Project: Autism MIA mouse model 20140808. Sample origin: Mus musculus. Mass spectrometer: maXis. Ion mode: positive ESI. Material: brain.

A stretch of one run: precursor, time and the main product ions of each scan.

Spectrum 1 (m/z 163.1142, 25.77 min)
strong (>30%): 52.954 92.026 99.057 106.967 122.047 128.051 128.993 130.833 133.976 141.952 145.951 149.059
medium (5-30%): 110.093 116.961 122.939 149.146 149.961

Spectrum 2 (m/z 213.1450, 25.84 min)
strong (>30%): 115.963 124.969 125.992 133.980 134.973 142.981 147.003 152.956 154.944 163.969 164.925 172.957 173.934 193.914 194.951 200.943 209.020 213.148
medium (5-30%): 62.064 88.945 97.960 100.948 102.956 134.941 136.925 155.143 156.956 166.915

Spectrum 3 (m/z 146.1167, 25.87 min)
strong (>30%): 88.951 97.952 100.111 100.990 105.959 106.962 115.970 118.119 121.965 122.019 123.961 123.976 124.972 127.004 131.962 132.074 133.956 133.973 134.074 134.893 134.979 142.980 146.114
medium (5-30%): 55.990 103.961 116.991 130.010 134.131

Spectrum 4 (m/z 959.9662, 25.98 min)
strong (>30%): 300.152 355.193 367.263 426.242 503.188 741.740 775.663 787.108 798.047 834.139 841.644 851.764 876.642 894.340 907.129 959.970
medium (5-30%): 168.075 227.116 410.301 676.764 700.400 746.149 815.771 816.618 864.644 865.925 884.804 916.334

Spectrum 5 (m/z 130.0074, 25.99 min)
strong (>30%): 89.705 94.703 103.953 106.499 116.933

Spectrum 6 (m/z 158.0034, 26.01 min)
strong (>30%): 106.960 106.988 115.963 116.975 140.947 142.985 144.062
medium (5-30%): 54.027 104.026 107.961 124.971 125.996 133.063 133.980 134.939 141.158 143.111 145.989 152.959

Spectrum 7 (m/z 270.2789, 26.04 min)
strong (>30%): 50.958 70.037 94.119 172.136 174.989 180.952 195.916 210.988 214.107 222.136 224.913 228.199 234.931 234.953 239.932 242.929 244.898 244.966 246.934 247.049 248.154 249.098 250.943 257.927 261.067 261.835 265.276 265.924

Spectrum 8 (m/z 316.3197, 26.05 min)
strong (>30%): 106.085 316.319
medium (5-30%): 118.946 139.004 157.021 162.933 198.961 202.856 220.916 225.029 231.927 232.888 238.136 250.905 251.905 260.917 261.918 270.925 274.053 278.900 278.923 279.894 283.913 285.900 286.011 291.085 309.896 314.304

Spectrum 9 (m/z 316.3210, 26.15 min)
strong (>30%): 316.319
medium (5-30%): 102.090 106.085 135.999 161.094 212.960 214.920 234.907 241.774 247.907 249.918 250.940 256.254 259.870 260.922 263.140 265.102 268.910 277.902 282.846 293.898 297.128 299.890 304.033 306.172 314.270
weak (<5%): 158.931 284.088

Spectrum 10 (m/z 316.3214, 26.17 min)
strong (>30%): 316.319
medium (5-30%): 98.088 106.084 224.892 233.905 240.092 242.882 256.264 279.100 295.991 296.891 305.119 311.038
weak (<5%): 94.050 176.017 180.942 183.971 209.247 217.018 221.973 230.932 231.894 258.912 274.298 282.930 298.315 298.892 304.730

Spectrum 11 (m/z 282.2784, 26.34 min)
strong (>30%): 117.090 136.935 147.118 152.954 157.922 170.920 175.993 198.933 212.904 218.891 221.067 224.069 224.132 224.895 235.172 242.950 246.890 251.908 257.149 260.919 269.920 278.070
medium (5-30%): 152.016 161.003 200.938 216.895 221.106 239.935

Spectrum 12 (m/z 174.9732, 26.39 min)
strong (>30%): 115.963 147.039 155.093 156.967 174.973
medium (5-30%): 67.932 124.980 125.169 131.013 131.987 133.989 135.059 136.925 136.944 138.957 154.960 157.001 157.954 158.009 159.972 160.965
weak (<5%): 147.084

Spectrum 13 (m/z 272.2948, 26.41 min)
strong (>30%): 128.997 147.118 155.066 156.053 190.941 195.957 198.143 198.970 214.914 216.945 232.930 234.094 236.968 240.079 246.116 255.156 257.973 266.940 267.903 272.293
medium (5-30%): 96.093 192.971 192.999 198.922 228.995 229.935 234.954 252.960

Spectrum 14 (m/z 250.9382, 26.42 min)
strong (>30%): 82.942 116.948 182.940 198.928 212.917 216.935 234.945 235.956 239.935 249.076
medium (5-30%): 51.054 146.995 172.967 186.931 188.023 189.082 191.094 194.921 203.140 203.933 208.029 217.088 219.070 221.917 223.112 223.950 227.944 249.182

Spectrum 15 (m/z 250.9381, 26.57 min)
strong (>30%): 169.082 182.934 196.919 198.056 198.929 204.019 208.035 216.941 223.082 223.992 227.953 234.957 239.942 249.022
medium (5-30%): 140.917 147.971 149.078 149.105 167.066 180.958 199.919 212.917 214.912 214.952 216.971 235.944 248.934 249.160

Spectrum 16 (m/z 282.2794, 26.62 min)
strong (>30%): 282.279
medium (5-30%): 81.073 105.108 110.097 121.105 123.108 149.132 152.040 154.942 170.183 175.943 176.899 186.994 187.930 201.124 202.953 210.792 211.205 230.928 233.893 240.126 250.100 251.914 252.268 260.957 269.939 277.908 278.917

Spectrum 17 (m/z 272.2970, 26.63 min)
strong (>30%): 125.067 153.064 175.005 192.897 202.025 210.979 214.917 234.956 240.934 249.987 250.934 251.978 252.929 253.144 257.276 261.935 262.917 272.300
medium (5-30%): 169.043 190.935 198.931 210.896 228.064 230.922 233.055 235.200 252.116 270.124

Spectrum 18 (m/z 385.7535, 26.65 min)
strong (>30%): 146.095 163.020 239.236 250.934 257.165 262.083 269.252 283.137 293.182 309.168 311.188 313.213 320.109 320.867 328.146 329.208 332.214 333.335 335.954 337.388 339.220 347.885 361.909 364.912 366.859 368.999 383.310 384.221

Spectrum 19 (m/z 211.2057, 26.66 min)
strong (>30%): 72.101 115.966 124.973 128.988 133.980 142.985 166.953 175.113 184.958
medium (5-30%): 96.992 97.954 106.961 116.049 140.924 143.087 168.899 170.009 185.945 188.959 194.904 195.101 195.134 198.953
weak (<5%): 109.106

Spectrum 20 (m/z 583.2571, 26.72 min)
strong (>30%): 141.082 160.078 192.108 239.034 242.985 249.312 251.114 258.104 264.118 283.107 339.294 367.138 389.852 399.904 435.840 459.244 461.787 479.033 495.179 499.791 501.843 511.218 511.272 533.674 533.780 539.085 555.206 579.804

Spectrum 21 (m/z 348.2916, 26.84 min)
strong (>30%): 114.055 137.049 138.040 161.824 214.894 253.269 266.281 275.217 286.304 289.178 300.017 302.886 306.743 316.385 325.906 328.200 329.091 329.870 338.895 348.292
medium (5-30%): 158.918 267.291 287.878 291.109 301.701 302.101 306.178 331.780

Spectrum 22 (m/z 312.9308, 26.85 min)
strong (>30%): 106.086 148.957 152.070 157.131 159.011 162.814 169.149 177.121 178.923 214.070 215.886 220.994 242.046 242.906 256.929 258.887 264.115 270.276 276.894 276.917 286.927 292.883 294.926 295.106 296.282 296.920 297.927 299.905

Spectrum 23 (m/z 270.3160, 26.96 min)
strong (>30%): 270.317
medium (5-30%): 136.953 153.047 159.048 170.907 176.941 182.994 212.919 225.250 236.957 242.923 255.929 256.961 260.912 263.918
weak (<5%): 92.110 171.030 190.148 201.787

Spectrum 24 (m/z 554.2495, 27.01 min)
strong (>30%): 232.903 268.936 376.941 391.691 393.243 418.876 445.835 446.843 453.950 462.856 464.543 465.117 468.886 470.295 481.971 482.827 488.721 500.663 508.300 534.841 542.720 554.245
medium (5-30%): 216.986 388.968 504.796 521.252 533.940 551.356

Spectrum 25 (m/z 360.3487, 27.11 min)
strong (>30%): 123.089 154.942 183.115 189.000 192.965 244.938 249.047 263.011 280.863 282.097 298.299 298.325 299.363 308.155 314.163 316.101 317.896 320.041 320.888 327.890 339.964 341.157 342.101 357.888 360.345
medium (5-30%): 247.162 272.892 307.311

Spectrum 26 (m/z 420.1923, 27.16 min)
strong (>30%): 177.026 199.088 262.908 286.924 308.910 324.300 337.166 342.039 343.129 345.152 346.204 359.180 360.167 361.182 369.163 374.201 375.232 375.741 377.887 388.220 401.177 402.037 402.183 402.281 403.163 420.187
medium (5-30%): 177.116 316.151

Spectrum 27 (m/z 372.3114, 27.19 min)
strong (>30%): 372.313
medium (5-30%): 179.051 230.923 240.068 256.837 260.926 270.968 272.285 276.049 286.904 291.883 297.896 302.696 313.222 314.231 318.876 330.405 330.857 334.215 336.866 337.140 342.941 352.888 354.886 363.012 370.223 370.277 370.362

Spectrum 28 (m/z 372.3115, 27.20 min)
strong (>30%): 372.311
medium (5-30%): 105.030 144.100 159.111 182.013 200.085 214.087 216.886 221.852 267.226 272.295 284.021 285.323 289.916 301.870 308.847 320.109 322.894 325.400 330.911 334.018 336.879 341.399 347.667 351.105 351.146 355.894 370.207

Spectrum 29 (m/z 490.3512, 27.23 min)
strong (>30%): 145.893 232.933 291.054 302.291 332.878 339.282 356.103 359.134 364.384 370.873 378.861 384.818 387.902 392.899 395.169 401.005 401.168 411.850 424.387 428.855 442.306 442.917 447.847 448.256 453.042 472.816 483.875 488.241

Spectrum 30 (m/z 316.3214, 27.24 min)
strong (>30%): 102.968 104.107 106.088 136.077 143.127 176.886 211.069 213.238 214.926 221.923 228.055 229.929 232.072 236.008 258.938 276.895 283.907 291.122 291.920 293.935 295.922 296.915 299.308 307.004 311.101 312.101 314.306 314.336
